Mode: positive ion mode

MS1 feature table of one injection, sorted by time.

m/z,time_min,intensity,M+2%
484.492,15.55,6.7e1,-
158.970,15.55,4.1e1,-
508.508,15.56,9.8e1,-
139.992,15.56,9.4e1,-
691.676,15.56,3.7e1,-
454.441,15.56,2.4e1,-
567.581,15.57,9.4e1,-
514.532,15.57,6.4e1,-
730.718,15.57,3.6e1,-
456.470,15.57,2.9e1,-
597.584,15.58,4.9e1,-
569.567,15.58,4.8e1,-
600.557,15.58,8.8e1,-
551.548,15.58,8.4e1,-
532.488,15.58,7.8e1,-
558.515,15.59,6.6e1,-
702.699,15.59,6.1e1,-
595.609,15.60,8.7e1,-
509.492,15.60,3.9e1,-
102.086,15.60,2.2e1,-
147.953,15.60,1.8e1,-
644.624,15.61,9.4e1,-
539.549,15.61,8.5e1,-
645.613,15.61,5.8e1,-
577.540,15.62,8.7e1,-
518.474,15.62,5.7e1,-
666.684,15.63,7.5e1,-
692.693,15.63,6.6e1,-
511.506,15.63,5.2e1,-
572.511,15.64,6.6e1,-
186.986,15.64,9.4e1,-
114.024,15.64,2.7e1,-
690.695,15.65,7.1e1,-
306.893,15.65,2.4e1,-
467.455,15.65,1.5e1,-
678.697,15.66,8.7e1,-
284.919,15.66,3.6e1,-
674.667,15.67,9.5e1,-
591.583,15.67,9.1e1,-
544.504,15.67,6.1e1,-
693.699,15.67,2.8e1,-
553.558,15.68,9.5e1,-
144.987,15.68,9.0e1,-
686.657,15.68,6.1e1,-
609.625,15.69,7.6e1,-
633.604,15.69,5.4e1,-
575.547,15.69,8.0e1,-
182.969,15.70,9.6e1,-
672.658,15.70,6.5e1,-
146.980,15.70,4.0e1,-
652.662,15.71,8.7e1,-
139.994,15.71,6.9e1,-
633.620,15.71,6.3e1,-
587.558,15.71,4.8e1,-
684.621,15.71,4.4e1,-
494.478,15.72,8.8e1,-
113.015,15.72,5.3e1,-
537.532,15.73,7.5e1,-
635.647,15.73,6.4e1,-
712.689,15.73,3.7e1,-
619.608,15.74,8.9e1,-
532.490,15.74,8.1e1,-
507.469,15.74,4.2e1,-
505.455,15.74,2.8e1,-
498.508,15.75,8.7e1,-
535.515,15.75,6.5e1,-
603.580,15.75,8.8e1,-
687.669,15.75,3.0e1,-
521.486,15.76,5.1e1,-
760.738,15.76,2.3e1,-
623.625,15.77,8.4e1,-
158.974,15.77,4.1e1,-
493.466,15.77,3.1e1,-
658.642,15.78,9.2e1,-
656.613,15.78,7.5e1,-
591.565,15.79,9.8e1,-
617.597,15.79,9.0e1,-
645.613,15.79,6.4e1,-
500.502,15.79,3.6e1,-
542.569,15.80,8.5e1,-
506.472,15.80,7.6e1,-
718.718,15.80,5.7e1,-
696.684,15.80,5.0e1,-
722.682,15.80,4.0e1,-
717.705,15.80,3.6e1,-
621.627,15.81,9.3e1,-
556.592,15.81,7.1e1,-
531.431,15.81,2.8e1,-
637.649,15.82,8.3e1,-
680.720,15.82,7.7e1,-
482.480,15.82,7.6e1,-
643.579,15.82,3.8e1,-
609.628,15.83,8.7e1,-
595.596,15.84,9.6e1,-
619.603,15.84,8.6e1,-
485.344,15.84,4.9e1,-
555.575,15.85,9.3e1,-
226.959,15.85,6.6e1,-
110.023,15.86,6.3e1,-
114.019,15.86,2.3e1,-
589.556,15.86,7.3e1,-
647.635,15.86,6.8e1,-
265.954,15.86,1.9e1,-
670.633,15.87,6.5e1,-
139.992,15.87,5.9e1,-
547.512,15.87,4.9e1,-
690.689,15.88,8.1e1,-
714.700,15.89,5.3e1,-
533.514,15.89,3.5e1,-
143.000,15.89,2.4e1,-
586.521,15.90,7.4e1,-
712.738,15.90,3.0e1,-
563.523,15.91,7.7e1,-
615.575,15.91,6.2e1,-
113.020,15.91,4.8e1,-
660.630,15.92,9.2e1,-
480.452,15.92,4.5e1,-
637.618,15.93,7.6e1,-
645.623,15.93,6.4e1,-
112.519,15.93,4.7e1,-
758.699,15.93,3.2e1,-
627.672,15.93,2.8e1,-
746.725,15.94,2.7e1,-
284.306,15.95,8.8e1,-
706.730,15.95,4.7e1,-
478.450,15.96,3.3e1,-
103.962,15.96,2.5e1,-
100.011,15.96,2.2e1,-
711.644,15.96,2.0e1,-
518.477,15.97,6.5e1,-
634.900,15.97,2.4e1,-
506.490,15.97,7.7e1,-
468.446,15.97,3.6e1,-
543.562,15.97,2.7e1,-
581.572,15.98,9.0e1,-
700.693,15.98,7.4e1,-
601.569,15.98,7.0e1,-
430.919,15.98,4.1e1,-
555.581,15.99,7.8e1,-
541.549,15.99,7.3e1,-
523.512,15.99,6.4e1,-
499.502,15.99,3.5e1,-
653.592,15.99,3.4e1,-
454.448,15.99,2.6e1,-
625.645,16.00,7.8e1,-
694.726,16.00,5.4e1,-
651.654,16.01,8.3e1,-
186.986,16.01,6.9e1,-
645.604,16.01,5.6e1,-
673.628,16.01,3.7e1,-
713.668,16.01,3.1e1,-
553.552,16.02,9.8e1,-
674.664,16.02,9.3e1,-
688.679,16.02,7.9e1,-
702.693,16.02,7.4e1,-
482.479,16.02,6.4e1,-
508.487,16.02,8.8e1,-
496.496,16.02,8.1e1,-
158.971,16.02,5.4e1,-
112.521,16.02,4.5e1,-
113.015,16.02,3.2e1,-
559.512,16.03,4.1e1,-
532.486,16.04,6.6e1,-
487.383,16.04,3.8e1,-
139.990,16.04,3.7e1,-
129.987,16.05,2.3e1,-
586.546,16.06,9.2e1,-
659.631,16.06,6.6e1,-
661.664,16.07,7.9e1,-
731.701,16.07,4.3e1,-
716.694,16.07,6.1e1,-
470.471,16.07,4.3e1,-
680.714,16.08,9.2e1,-
569.596,16.09,9.3e1,-
575.527,16.09,8.7e1,-
629.554,16.09,5.3e1,-
146.984,16.09,4.6e1,-
567.568,16.10,9.7e1,-
549.525,16.10,8.6e1,-
399.319,16.10,3.0e1,-
494.809,16.10,1.7e1,-
561.518,16.11,7.0e1,-
577.555,16.12,9.0e1,-
598.613,16.12,7.9e1,-
498.509,16.13,8.1e1,-
158.967,16.13,6.2e1,-
111.522,16.13,5.0e1,-
654.564,16.13,3.6e1,-
129.990,16.13,2.9e1,-
690.699,16.13,9.6e1,-
750.721,16.13,2.6e1,-
707.680,16.13,2.6e1,-
136.029,16.13,2.1e1,-
508.494,16.14,9.2e1,-
525.520,16.14,5.9e1,-
768.745,16.14,1.9e1,-
689.695,16.15,6.2e1,-
406.336,16.17,9.5e1,-
642.610,16.17,9.5e1,-
158.970,16.17,6.8e1,-
456.445,16.18,2.5e1,-
494.489,16.18,6.9e1,-
698.685,16.18,5.4e1,-
679.680,16.18,5.3e1,-
407.333,16.18,3.1e1,-
507.505,16.18,3.0e1,-
443.343,16.18,2.9e1,-
702.686,16.19,7.9e1,-
486.498,16.19,4.2e1,-
100.514,16.19,3.5e1,-
600.547,16.20,7.9e1,-
570.563,16.20,7.9e1,-
672.651,16.21,9.7e1,-
546.509,16.21,9.0e1,-
587.538,16.21,4.7e1,-
626.679,16.21,4.5e1,-
523.499,16.22,6.1e1,-
645.600,16.22,5.6e1,-
629.623,16.22,4.6e1,-
656.627,16.23,8.0e1,-
635.607,16.23,7.6e1,-
702.670,16.23,6.2e1,-
100.511,16.23,4.1e1,-
689.670,16.24,4.5e1,-
687.732,16.24,2.3e1,-
500.500,16.24,3.6e1,-
617.580,16.26,8.7e1,-
694.690,16.26,6.1e1,-
560.508,16.27,9.4e1,-
496.501,16.27,7.9e1,-
537.908,16.27,3.2e1,-
628.590,16.28,9.4e1,-
623.638,16.28,9.3e1,-
626.612,16.29,9.1e1,-
535.502,16.29,6.5e1,-
614.592,16.29,9.2e1,-
601.575,16.29,4.8e1,-
627.647,16.29,3.4e1,-
513.537,16.30,4.5e1,-
139.996,16.30,2.7e1,-
647.634,16.31,7.7e1,-
675.674,16.31,5.7e1,-
479.460,16.31,1.9e1,-
539.530,16.32,8.2e1,-
518.452,16.32,4.6e1,-
498.898,16.32,4.0e1,-
102.092,16.32,3.2e1,-
546.512,16.33,7.8e1,-
558.518,16.33,7.7e1,-
482.475,16.33,5.4e1,-
413.275,16.34,5.4e1,-
454.448,16.34,2.6e1,-
158.968,16.35,8.1e1,-
523.499,16.35,6.5e1,-
141.969,16.35,5.7e1,-
326.882,16.35,2.2e1,-
517.426,16.35,2.2e1,-
617.581,16.36,8.6e1,-
629.588,16.36,6.7e1,-
716.709,16.36,5.8e1,-
129.996,16.36,3.2e1,-
694.703,16.38,8.1e1,-
661.656,16.38,7.2e1,-
265.967,16.38,7.2e1,-
677.673,16.38,6.7e1,-
542.570,16.38,5.8e1,-
746.776,16.38,3.2e1,-
508.494,16.39,8.8e1,-
657.615,16.39,5.3e1,-
600.560,16.40,8.7e1,-
665.654,16.40,6.5e1,-
718.707,16.40,5.4e1,-
712.707,16.40,4.3e1,-
611.627,16.41,6.5e1,-
549.531,16.41,6.2e1,-
556.587,16.42,6.7e1,-
698.658,16.42,5.9e1,-
537.519,16.43,7.3e1,-
633.615,16.44,9.4e1,-
692.706,16.44,9.2e1,-
645.602,16.44,7.0e1,-
570.568,16.44,6.9e1,-
712.679,16.44,4.8e1,-
697.642,16.44,2.8e1,-
696.704,16.45,5.2e1,-
511.484,16.45,3.4e1,-
598.608,16.46,7.7e1,-
611.188,16.46,5.6e1,-
102.086,16.46,4.0e1,-
502.437,16.46,2.6e1,-
610.188,16.47,8.5e1,-
141.965,16.47,3.6e1,-
709.718,16.47,3.4e1,-
504.454,16.47,3.1e1,-
691.679,16.49,5.6e1,-
146.988,16.49,5.1e1,-
498.907,16.49,5.0e1,-
745.761,16.49,2.8e1,-
265.972,16.50,8.3e1,-
569.585,16.50,6.5e1,-
600.554,16.51,9.2e1,-
614.563,16.51,7.6e1,-
493.459,16.51,2.3e1,-
586.537,16.51,7.4e1,-
530.468,16.52,5.0e1,-
520.486,16.54,7.3e1,-
572.501,16.54,5.8e1,-
566.902,16.55,6.4e1,-
146.983,16.56,5.0e1,-
629.583,16.57,5.9e1,-
102.090,16.57,3.3e1,-
338.334,16.57,3.0e1,-
692.710,16.58,9.6e1,-
587.534,16.58,6.8e1,-
651.665,16.58,6.0e1,-
603.565,16.59,8.7e1,-
663.636,16.59,7.4e1,-
508.488,16.59,7.3e1,-
640.644,16.59,6.8e1,-
585.522,16.59,5.6e1,-
698.702,16.59,5.3e1,-
676.676,16.61,9.5e1,-
111.023,16.61,7.5e1,-
614.554,16.61,6.8e1,-
684.622,16.61,4.1e1,-
326.872,16.61,3.3e1,-
744.736,16.61,2.5e1,-
619.603,16.62,8.9e1,-
631.595,16.62,7.2e1,-
680.690,16.62,5.8e1,-
732.725,16.62,4.5e1,-
696.721,16.62,3.1e1,-
641.660,16.62,3.8e1,-
713.663,16.62,3.2e1,-
691.699,16.63,5.8e1,-
555.557,16.63,5.7e1,-
712.642,16.63,3.8e1,-
565.555,16.64,8.8e1,-
665.681,16.64,6.2e1,-
355.290,16.64,3.0e1,-
537.520,16.65,7.4e1,-
700.650,16.67,5.8e1,-
371.321,16.67,4.8e1,-
427.314,16.67,2.3e1,-
718.773,16.68,3.6e1,-
338.338,16.68,2.7e1,-
702.678,16.68,6.9e1,-
511.509,16.68,3.9e1,-
718.644,16.68,3.5e1,-
482.477,16.69,5.5e1,-
144.985,16.70,8.5e1,-
663.645,16.70,8.4e1,-
531.467,16.70,4.5e1,-
551.533,16.71,7.8e1,-
512.530,16.72,8.5e1,-
675.667,16.72,6.4e1,-
146.987,16.72,5.4e1,-
129.989,16.72,3.9e1,-
575.526,16.73,8.5e1,-
547.507,16.73,7.4e1,-
645.628,16.73,6.5e1,-
492.459,16.73,4.6e1,-
525.525,16.73,7.1e1,-
362.928,16.74,7.6e1,-
508.494,16.75,7.4e1,-
639.634,16.75,6.5e1,-
543.451,16.75,3.2e1,-
591.572,16.76,9.6e1,-
579.564,16.76,9.6e1,-
498.914,16.76,8.1e1,-
693.664,16.76,5.5e1,-
482.473,16.76,4.9e1,-
129.994,16.76,4.3e1,-
665.662,16.77,7.9e1,-
758.751,16.77,3.8e1,-
478.428,16.77,3.6e1,-
712.681,16.78,4.1e1,-
671.590,16.78,4.1e1,-
762.780,16.78,2.9e1,-
645.617,16.79,7.5e1,-
558.479,16.79,3.9e1,-
102.095,16.79,3.5e1,-
649.650,16.79,8.5e1,-
659.629,16.79,8.2e1,-
362.936,16.79,6.9e1,-
523.519,16.79,4.5e1,-
540.188,16.79,2.2e1,-
603.567,16.80,7.7e1,-
615.561,16.80,7.1e1,-
698.638,16.80,4.2e1,-
539.172,16.80,4.1e1,-
667.732,16.80,3.8e1,-
520.491,16.81,7.1e1,-
429.287,16.81,2.0e1,-
723.709,16.82,3.3e1,-
688.673,16.83,9.8e1,-
601.557,16.83,7.0e1,-
537.522,16.83,6.3e1,-
663.670,16.84,8.0e1,-
628.582,16.84,9.0e1,-
